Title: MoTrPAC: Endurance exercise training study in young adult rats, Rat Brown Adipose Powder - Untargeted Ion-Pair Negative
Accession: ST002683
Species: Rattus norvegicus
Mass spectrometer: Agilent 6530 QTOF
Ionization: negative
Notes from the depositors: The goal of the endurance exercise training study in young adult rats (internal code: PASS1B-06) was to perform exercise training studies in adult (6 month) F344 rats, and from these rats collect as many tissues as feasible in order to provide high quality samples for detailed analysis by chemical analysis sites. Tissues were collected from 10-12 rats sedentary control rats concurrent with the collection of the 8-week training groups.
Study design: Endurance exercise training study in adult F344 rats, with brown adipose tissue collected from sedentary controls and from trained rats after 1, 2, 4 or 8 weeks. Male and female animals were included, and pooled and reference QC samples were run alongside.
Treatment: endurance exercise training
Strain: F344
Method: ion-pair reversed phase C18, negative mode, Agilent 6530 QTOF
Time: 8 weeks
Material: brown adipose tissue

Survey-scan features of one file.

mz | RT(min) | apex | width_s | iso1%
100.934 | 5.74 | 5.9e3 | 12 | -
669.020 | 5.74 | 5.2e3 | 4 | -
111.009 | 5.74 | 4.8e3 | 5 | -
462.034 | 5.74 | 3.2e3 | 7 | -
509.034 | 5.74 | 3.0e3 | 8 | -
479.957 | 5.74 | 2.9e3 | 7 | -
593.953 | 5.74 | 2.8e3 | 5 | -
413.002 | 5.74 | 2.8e3 | 9 | -
771.020 | 5.74 | 2.6e3 | 4 | -
385.026 | 5.74 | 2.6e3 | 7 | -
760.061 | 5.74 | 2.6e3 | 5 | -
516.008 | 5.74 | 2.5e3 | 5 | -
85.030 | 5.74 | 2.5e3 | 5 | -
132.924 | 5.75 | 1.3e4 | 11 | -
399.028 | 5.75 | 1.2e4 | 7 | 21
521.048 | 5.75 | 1.1e4 | 6 | 33
475.010 | 5.75 | 1.0e4 | 9 | 28
312.096 | 5.75 | 9.7e3 | 6 | -
366.016 | 5.75 | 9.0e3 | 5 | -
668.103 | 5.75 | 8.7e3 | 5 | 33
349.012 | 5.75 | 7.5e3 | 9 | 35
525.045 | 5.75 | 6.6e3 | 6 | 30
397.034 | 5.75 | 6.5e3 | 6 | -
575.022 | 5.75 | 5.8e3 | 6 | -
115.921 | 5.75 | 5.6e3 | 17 | -
434.992 | 5.75 | 5.0e3 | 8 | -
107.037 | 5.75 | 4.6e3 | 5 | -
584.105 | 5.75 | 4.3e3 | 5 | -
424.079 | 5.75 | 4.2e3 | 6 | -
744.089 | 5.75 | 4.2e3 | 5 | 38
481.032 | 5.75 | 4.1e3 | 7 | -
671.111 | 5.75 | 3.5e3 | 6 | -
563.035 | 5.75 | 3.1e3 | 7 | -
509.968 | 5.75 | 2.9e3 | 7 | -
381.027 | 5.75 | 2.8e3 | 5 | -
578.029 | 5.75 | 2.6e3 | 5 | -
557.015 | 5.77 | 6.1e3 | 7 | -
464.034 | 5.77 | 5.6e3 | 7 | -
597.034 | 5.77 | 5.0e3 | 6 | 36
762.061 | 5.77 | 3.8e3 | 6 | -
639.022 | 5.77 | 3.6e3 | 5 | 51
540.021 | 5.77 | 3.0e3 | 6 | -
552.983 | 5.77 | 2.9e3 | 7 | -
510.973 | 5.77 | 2.6e3 | 8 | -
481.956 | 5.79 | 5.8e3 | 6 | -
359.012 | 5.79 | 3.9e3 | 7 | -
554.985 | 5.79 | 3.9e3 | 8 | -
357.986 | 5.79 | 3.1e3 | 6 | -
615.003 | 5.79 | 3.0e3 | 9 | -
471.107 | 5.79 | 3.0e3 | 7 | -
483.956 | 5.79 | 2.8e3 | 10 | -
557.995 | 5.79 | 2.5e3 | 8 | -
447.923 | 5.82 | 2.9e3 | 7 | -
365.920 | 5.84 | 5.8e3 | 8 | 35
263.994 | 5.85 | 4.2e3 | 49 | -
201.958 | 5.85 | 2.8e3 | 6 | -
211.960 | 5.85 | 2.6e3 | 8 | -
234.977 | 5.87 | 1.3e4 | 7 | 12
102.977 | 5.87 | 6.8e3 | 10 | -
119.036 | 5.89 | 4.7e3 | 5 | -
321.964 | 5.89 | 3.5e3 | 5 | -
103.921 | 5.90 | 3.4e3 | 6 | -
500.126 | 5.90 | 3.3e3 | 4 | -
134.895 | 5.90 | 2.5e3 | 9 | -
465.970 | 5.92 | 1.1e4 | 3 | -
344.969 | 5.92 | 9.6e3 | 4 | -
419.964 | 5.92 | 4.1e3 | 4 | -
228.945 | 5.92 | 4.1e3 | 9 | -
591.179 | 5.92 | 3.7e3 | 4 | -
87.010 | 5.94 | 1.2e4 | 7 | -
129.021 | 5.94 | 1.2e4 | 7 | -
787.839 | 5.94 | 1.1e4 | 3 | -
759.725 | 5.94 | 7.7e3 | 4 | -
401.059 | 5.94 | 6.6e3 | 5 | -
57.036 | 5.94 | 6.5e3 | 6 | -
857.701 | 5.94 | 6.1e3 | 4 | -
462.980 | 5.94 | 5.4e3 | 4 | -
185.013 | 5.94 | 5.4e3 | 4 | -
560.956 | 5.94 | 5.1e3 | 4 | -
419.068 | 5.94 | 4.3e3 | 4 | -
378.109 | 5.94 | 4.0e3 | 4 | -
383.046 | 5.94 | 3.2e3 | 7 | -
674.897 | 5.94 | 2.7e3 | 5 | -
163.026 | 5.95 | 1.2e4 | 6 | -
888.631 | 5.95 | 1.1e4 | 3 | -
343.021 | 5.95 | 1.1e4 | 5 | -
316.035 | 5.95 | 9.8e3 | 5 | 10
790.654 | 5.95 | 7.7e3 | 4 | -
680.045 | 5.95 | 7.3e3 | 6 | 17
737.743 | 5.95 | 6.5e3 | 3 | -
406.077 | 5.95 | 6.5e3 | 4 | -
396.001 | 5.95 | 3.6e3 | 5 | -
288.998 | 5.95 | 3.4e3 | 6 | -
440.998 | 5.95 | 2.9e3 | 4 | -
637.769 | 5.95 | 2.7e3 | 4 | -
986.606 | 5.95 | 2.7e3 | 3 | -
772.874 | 5.95 | 2.5e3 | 5 | -
586.855 | 5.97 | 8.9e3 | 4 | -
103.005 | 5.97 | 4.5e3 | 5 | -
642.774 | 5.97 | 4.1e3 | 6 | -
242.035 | 5.97 | 3.3e3 | 4 | -
196.952 | 5.97 | 3.2e3 | 5 | -
448.817 | 5.97 | 3.0e3 | 6 | -
285.023 | 5.97 | 2.5e3 | 5 | -
618.162 | 5.99 | 7.3e3 | 5 | 26
510.859 | 5.99 | 7.2e3 | 6 | -
101.026 | 5.99 | 6.9e3 | 5 | -
716.138 | 5.99 | 5.5e3 | 4 | -
544.797 | 5.99 | 4.9e3 | 6 | -
608.836 | 5.99 | 2.6e3 | 5 | -
446.821 | 6.00 | 8.0e3 | 6 | -
728.795 | 6.00 | 8.0e3 | 5 | -
322.827 | 6.00 | 4.0e3 | 4 | -
198.918 | 6.00 | 4.0e3 | 10 | -
860.708 | 6.00 | 3.6e3 | 7 | -
836.096 | 6.00 | 3.6e3 | 4 | 23
546.794 | 6.00 | 2.9e3 | 6 | -
316.830 | 6.00 | 2.8e3 | 6 | -
296.895 | 6.00 | 2.7e3 | 6 | -
320.826 | 6.00 | 2.7e3 | 5 | -
862.707 | 6.00 | 2.6e3 | 5 | -
426.023 | 6.00 | 2.6e3 | 8 | -
590.095 | 6.00 | 2.6e3 | 7 | -
346.297 | 6.00 | 2.5e3 | 5 | -
428.849 | 6.02 | 9.5e3 | 10 | -
842.737 | 6.02 | 9.2e3 | 6 | -
388.066 | 6.02 | 6.4e3 | 5 | -
762.731 | 6.02 | 5.1e3 | 6 | -
848.752 | 6.02 | 4.3e3 | 6 | -
664.756 | 6.02 | 3.3e3 | 6 | -
800.003 | 6.02 | 3.2e3 | 9 | -
611.144 | 6.02 | 3.2e3 | 18 | -
882.691 | 6.02 | 3.0e3 | 6 | -
980.667 | 6.02 | 3.0e3 | 5 | -
956.677 | 6.02 | 2.6e3 | 6 | -
330.874 | 6.02 | 2.6e3 | 12 | -
434.864 | 6.04 | 8.0e3 | 9 | -
750.776 | 6.04 | 6.7e3 | 6 | -
962.696 | 6.04 | 3.8e3 | 6 | -
290.088 | 6.04 | 3.2e3 | 5 | -
456.011 | 6.05 | 1.2e4 | 15 | 37
646.784 | 6.05 | 9.3e3 | 8 | -
137.892 | 6.05 | 8.5e3 | 15 | -
864.720 | 6.05 | 6.8e3 | 6 | -
652.799 | 6.05 | 6.1e3 | 7 | -
336.888 | 6.05 | 3.6e3 | 13 | -
132.900 | 6.07 | 1.1e4 | 15 | -
99.926 | 6.07 | 5.0e3 | 15 | -
766.741 | 6.07 | 3.5e3 | 10 | -
554.822 | 6.07 | 2.5e3 | 11 | -
548.808 | 6.10 | 3.4e3 | 14 | -
450.830 | 6.10 | 2.6e3 | 11 | -
72.943 | 6.12 | 9.0e3 | 14 | -
399.948 | 6.14 | 1.3e4 | 12 | -
153.869 | 6.14 | 4.1e3 | 13 | -
70.947 | 6.15 | 1.3e4 | 14 | -
401.946 | 6.19 | 8.8e3 | 12 | 33
400.949 | 6.19 | 5.4e3 | 11 | -
356.099 | 6.19 | 3.5e3 | 6 | -
155.866 | 6.19 | 3.4e3 | 13 | -
436.943 | 6.20 | 4.4e3 | 9 | 25
596.916 | 6.20 | 2.7e3 | 4 | -
476.959 | 6.22 | 8.5e3 | 4 | -
736.987 | 6.22 | 4.9e3 | 7 | -
574.935 | 6.22 | 3.7e3 | 4 | -
758.969 | 6.23 | 4.9e3 | 6 | -
1018.999 | 6.23 | 4.3e3 | 7 | 16
752.955 | 6.23 | 3.6e3 | 8 | -
922.027 | 6.23 | 2.7e3 | 7 | 47
1034.966 | 6.23 | 2.6e3 | 8 | -
1040.981 | 6.23 | 2.5e3 | 7 | -
592.976 | 6.27 | 4.5e3 | 7 | 17
138.980 | 6.27 | 3.6e3 | 6 | -
78.959 | 6.28 | 1.3e4 | 8 | -
199.002 | 6.28 | 1.0e4 | 7 | 8
1175.034 | 6.28 | 6.5e3 | 7 | 36
525.073 | 6.28 | 6.3e3 | 6 | -
1180.117 | 6.28 | 3.7e3 | 5 | -
1191.108 | 6.28 | 3.6e3 | 6 | 100
1095.030 | 6.28 | 3.5e3 | 7 | -
1012.983 | 6.28 | 3.4e3 | 8 | 27
610.948 | 6.28 | 2.8e3 | 6 | -
823.046 | 6.30 | 1.1e4 | 7 | 23
921.022 | 6.30 | 9.6e3 | 7 | -
915.005 | 6.30 | 9.3e3 | 7 | 35
378.981 | 6.30 | 9.2e3 | 10 | -
557.003 | 6.30 | 8.9e3 | 5 | 16
341.025 | 6.30 | 8.4e3 | 4 | -
316.981 | 6.30 | 8.2e3 | 7 | 13
899.040 | 6.30 | 7.9e3 | 7 | -
654.977 | 6.30 | 6.2e3 | 10 | 21
1181.054 | 6.30 | 5.3e3 | 7 | -
1099.043 | 6.30 | 4.9e3 | 7 | 27
160.962 | 6.30 | 4.3e3 | 4 | -
281.005 | 6.30 | 4.3e3 | 5 | -
1197.017 | 6.30 | 4.3e3 | 8 | 40
217.003 | 6.30 | 4.1e3 | 4 | -
936.988 | 6.30 | 4.0e3 | 8 | 22
220.984 | 6.30 | 3.8e3 | 3 | -
835.001 | 6.30 | 3.3e3 | 5 | -
640.015 | 6.30 | 3.2e3 | 8 | -
839.012 | 6.30 | 2.6e3 | 6 | -
1097.026 | 6.30 | 2.5e3 | 7 | 40
943.002 | 6.30 | 2.5e3 | 5 | 28
412.032 | 6.32 | 3.0e3 | 8 | -
247.013 | 6.33 | 2.9e3 | 3 | -
152.002 | 6.35 | 2.7e3 | 7 | -
900.988 | 6.40 | 2.7e3 | 7 | 42
128.035 | 6.43 | 1.1e4 | 7 | 8
647.031 | 6.43 | 4.7e3 | 11 | -
406.318 | 6.45 | 4.6e3 | 6 | 24
234.976 | 6.47 | 1.3e4 | 17 | 13
277.024 | 6.47 | 9.7e3 | 7 | -
419.048 | 6.47 | 6.4e3 | 7 | -
477.033 | 6.47 | 6.3e3 | 13 | -
325.008 | 6.47 | 5.4e3 | 6 | -
313.052 | 6.47 | 5.4e3 | 6 | 12
261.032 | 6.47 | 3.6e3 | 11 | -
327.001 | 6.47 | 2.5e3 | 7 | -
483.049 | 6.48 | 7.9e3 | 9 | 21
359.026 | 6.48 | 6.2e3 | 9 | -
389.038 | 6.48 | 5.1e3 | 7 | -
346.990 | 6.48 | 4.8e3 | 6 | 14
589.046 | 6.48 | 3.0e3 | 6 | -
314.980 | 6.50 | 5.1e3 | 8 | -
426.994 | 6.50 | 5.0e3 | 6 | -
428.996 | 6.50 | 4.3e3 | 9 | -
320.996 | 6.50 | 3.5e3 | 7 | -
220.985 | 6.50 | 3.4e3 | 14 | -
441.030 | 6.50 | 3.0e3 | 7 | -
206.960 | 6.50 | 2.5e3 | 11 | -
247.014 | 6.52 | 1.1e4 | 8 | 12
329.017 | 6.52 | 8.3e3 | 6 | -
111.020 | 6.52 | 6.1e3 | 5 | -
287.051 | 6.52 | 5.2e3 | 6 | -
208.983 | 6.52 | 3.2e3 | 7 | -
336.963 | 6.52 | 2.8e3 | 9 | -
405.000 | 6.52 | 2.6e3 | 7 | -
229.012 | 6.53 | 1.3e4 | 5 | -
204.965 | 6.53 | 8.1e3 | 9 | -
236.970 | 6.53 | 6.1e3 | 18 | -
171.027 | 6.53 | 5.9e3 | 7 | -
306.951 | 6.53 | 4.9e3 | 9 | -
236.948 | 6.53 | 4.5e3 | 15 | -
398.981 | 6.53 | 4.1e3 | 13 | -
286.969 | 6.53 | 4.0e3 | 7 | -
411.021 | 6.53 | 4.0e3 | 12 | -
264.904 | 6.53 | 3.9e3 | 9 | -
444.962 | 6.53 | 2.9e3 | 10 | -
368.972 | 6.53 | 2.9e3 | 8 | -
146.983 | 6.53 | 2.8e3 | 6 | -
271.105 | 6.53 | 2.6e3 | 5 | -
276.941 | 6.55 | 6.8e3 | 12 | -
490.994 | 6.55 | 5.9e3 | 13 | -
311.015 | 6.55 | 4.1e3 | 6 | -
328.939 | 6.55 | 4.0e3 | 9 | -
408.990 | 6.55 | 3.9e3 | 6 | -
401.045 | 6.55 | 3.8e3 | 7 | -
348.973 | 6.55 | 3.4e3 | 4 | -
436.943 | 6.55 | 2.9e3 | 13 | -
312.969 | 6.55 | 2.5e3 | 11 | -
354.934 | 6.55 | 2.5e3 | 7 | -
511.023 | 6.57 | 6.0e3 | 7 | -
266.959 | 6.57 | 5.2e3 | 15 | -
469.005 | 6.57 | 4.5e3 | 11 | -
318.977 | 6.57 | 4.4e3 | 14 | -
388.957 | 6.57 | 4.4e3 | 9 | -
484.977 | 6.57 | 4.2e3 | 15 | -
506.961 | 6.57 | 3.3e3 | 13 | -
242.965 | 6.57 | 2.9e3 | 13 | -
302.988 | 6.57 | 2.5e3 | 12 | -
571.045 | 6.58 | 9.3e3 | 7 | -
387.005 | 6.58 | 6.4e3 | 11 | -
404.974 | 6.58 | 4.9e3 | 12 | -
669.015 | 6.58 | 4.4e3 | 9 | -
393.018 | 6.58 | 3.9e3 | 9 | -
771.053 | 6.58 | 3.8e3 | 8 | -
230.965 | 6.58 | 3.8e3 | 7 | -
647.030 | 6.58 | 3.5e3 | 6 | -
853.055 | 6.58 | 3.1e3 | 7 | -
460.981 | 6.58 | 2.9e3 | 12 | -
272.976 | 6.58 | 2.8e3 | 12 | -
520.997 | 6.58 | 2.7e3 | 6 | -
600.989 | 6.58 | 2.6e3 | 4 | -
296.970 | 6.58 | 2.5e3 | 13 | -
563.017 | 6.60 | 1.4e4 | 7 | 12
547.054 | 6.60 | 1.2e4 | 7 | -
190.973 | 6.60 | 9.0e3 | 8 | -
831.073 | 6.60 | 7.5e3 | 6 | 29
476.957 | 6.60 | 6.4e3 | 13 | -
579.073 | 6.60 | 5.1e3 | 7 | -
598.990 | 6.60 | 5.0e3 | 9 | -
524.068 | 6.60 | 4.8e3 | 5 | -
578.984 | 6.60 | 4.7e3 | 7 | -
160.962 | 6.60 | 4.7e3 | 14 | -
314.941 | 6.60 | 4.1e3 | 7 | -
250.994 | 6.60 | 4.1e3 | 6 | -
194.939 | 6.60 | 3.8e3 | 13 | -
555.084 | 6.60 | 3.8e3 | 6 | -
1113.083 | 6.60 | 3.7e3 | 5 | -
342.028 | 6.60 | 3.4e3 | 15 | -
1197.014 | 6.60 | 3.4e3 | 7 | -
531.090 | 6.60 | 3.4e3 | 7 | -
394.952 | 6.60 | 3.3e3 | 9 | -
653.047 | 6.60 | 3.3e3 | 9 | -
1091.099 | 6.60 | 3.1e3 | 6 | -
412.954 | 6.60 | 3.0e3 | 12 | -
454.967 | 6.60 | 3.0e3 | 11 | -
384.998 | 6.60 | 2.9e3 | 10 | -
168.991 | 6.60 | 2.8e3 | 7 | -
287.025 | 6.60 | 2.6e3 | 6 | -
377.055 | 6.60 | 2.5e3 | 8 | -
660.992 | 6.62 | 1.2e4 | 9 | 19
557.003 | 6.62 | 1.1e4 | 6 | -
807.083 | 6.62 | 1.0e4 | 6 | -
200.955 | 6.62 | 8.8e3 | 9 | -
817.031 | 6.62 | 8.4e3 | 6 | 24
438.994 | 6.62 | 8.0e3 | 11 | -
1105.056 | 6.62 | 7.5e3 | 6 | 33
779.078 | 6.62 | 6.6e3 | 7 | -
363.011 | 6.62 | 6.3e3 | 7 | -
936.989 | 6.62 | 6.2e3 | 7 | 38
829.065 | 6.62 | 5.3e3 | 6 | -
645.026 | 6.62 | 5.1e3 | 7 | -
839.014 | 6.62 | 5.0e3 | 7 | -
138.980 | 6.62 | 4.9e3 | 8 | -
1089.093 | 6.62 | 4.5e3 | 5 | -
1099.041 | 6.62 | 4.3e3 | 6 | -
1067.109 | 6.62 | 4.2e3 | 6 | -
400.965 | 6.62 | 4.2e3 | 9 | -
262.994 | 6.62 | 4.0e3 | 7 | -
958.973 | 6.62 | 3.7e3 | 9 | -
915.005 | 6.62 | 3.7e3 | 7 | -
1077.058 | 6.62 | 3.6e3 | 4 | -
1181.044 | 6.62 | 3.6e3 | 7 | -
640.959 | 6.62 | 3.5e3 | 8 | -
676.962 | 6.62 | 3.4e3 | 9 | -
386.904 | 6.62 | 3.3e3 | 9 | -
374.960 | 6.62 | 3.3e3 | 12 | -
1018.990 | 6.62 | 3.2e3 | 12 | -
667.010 | 6.62 | 2.6e3 | 5 | -
282.958 | 6.62 | 2.5e3 | 12 | -
283.068 | 6.63 | 8.9e3 | 5 | -
943.004 | 6.63 | 8.5e3 | 7 | 33
654.977 | 6.63 | 5.1e3 | 10 | -
364.968 | 6.63 | 4.7e3 | 7 | -
1040.980 | 6.63 | 4.2e3 | 8 | 39
845.030 | 6.63 | 4.2e3 | 7 | -
899.029 | 6.63 | 3.9e3 | 5 | -
774.936 | 6.63 | 3.6e3 | 9 | -
927.039 | 6.63 | 3.5e3 | 7 | -
1034.965 | 6.63 | 2.9e3 | 6 | -
451.048 | 6.63 | 2.7e3 | 7 | -
384.903 | 6.63 | 2.6e3 | 9 | -
316.980 | 6.65 | 1.0e4 | 17 | -
758.969 | 6.65 | 6.3e3 | 9 | -
767.105 | 6.65 | 6.3e3 | 4 | -
379.044 | 6.65 | 6.2e3 | 8 | -
605.053 | 6.65 | 5.9e3 | 5 | -
881.041 | 6.65 | 5.0e3 | 4 | -
780.954 | 6.65 | 4.9e3 | 6 | -
761.087 | 6.65 | 4.9e3 | 6 | -
498.938 | 6.65 | 4.9e3 | 11 | -
399.026 | 6.65 | 4.4e3 | 5 | -
583.061 | 6.65 | 4.3e3 | 6 | -
783.070 | 6.65 | 4.1e3 | 6 | -
599.034 | 6.65 | 4.1e3 | 5 | -
561.079 | 6.65 | 3.8e3 | 7 | -
507.076 | 6.65 | 3.5e3 | 5 | -
509.085 | 6.65 | 3.4e3 | 5 | -
887.059 | 6.65 | 3.0e3 | 7 | -
392.965 | 6.65 | 2.9e3 | 14 | -
789.088 | 6.65 | 2.6e3 | 4 | -
361.072 | 6.67 | 1.3e4 | 6 | -
429.155 | 6.67 | 1.1e4 | 4 | -
299.006 | 6.67 | 9.1e3 | 14 | -
130.944 | 6.67 | 7.9e3 | 14 | -
443.074 | 6.67 | 7.8e3 | 6 | -
323.041 | 6.67 | 7.6e3 | 5 | -
407.173 | 6.67 | 7.4e3 | 4 | -
501.062 | 6.67 | 7.1e3 | 6 | -
141.017 | 6.67 | 6.7e3 | 14 | -
315.096 | 6.67 | 5.7e3 | 5 | -
300.039 | 6.67 | 5.6e3 | 13 | -
301.056 | 6.67 | 4.5e3 | 5 | -
374.989 | 6.67 | 4.3e3 | 14 | -
461.045 | 6.67 | 4.2e3 | 9 | -
381.037 | 6.67 | 4.1e3 | 7 | -
445.010 | 6.67 | 3.9e3 | 12 | -
132.924 | 6.67 | 3.8e3 | 15 | -
367.088 | 6.67 | 3.8e3 | 4 | -
196.895 | 6.67 | 3.8e3 | 16 | -
116.051 | 6.67 | 3.5e3 | 6 | -
225.065 | 6.67 | 3.5e3 | 4 | -
1037.933 | 6.67 | 3.5e3 | 44 | -
825.104 | 6.67 | 3.3e3 | 4 | -
363.066 | 6.67 | 3.3e3 | 6 | -
391.081 | 6.67 | 2.9e3 | 5 | -
307.068 | 6.67 | 2.8e3 | 4 | -
705.148 | 6.67 | 2.7e3 | 4 | -
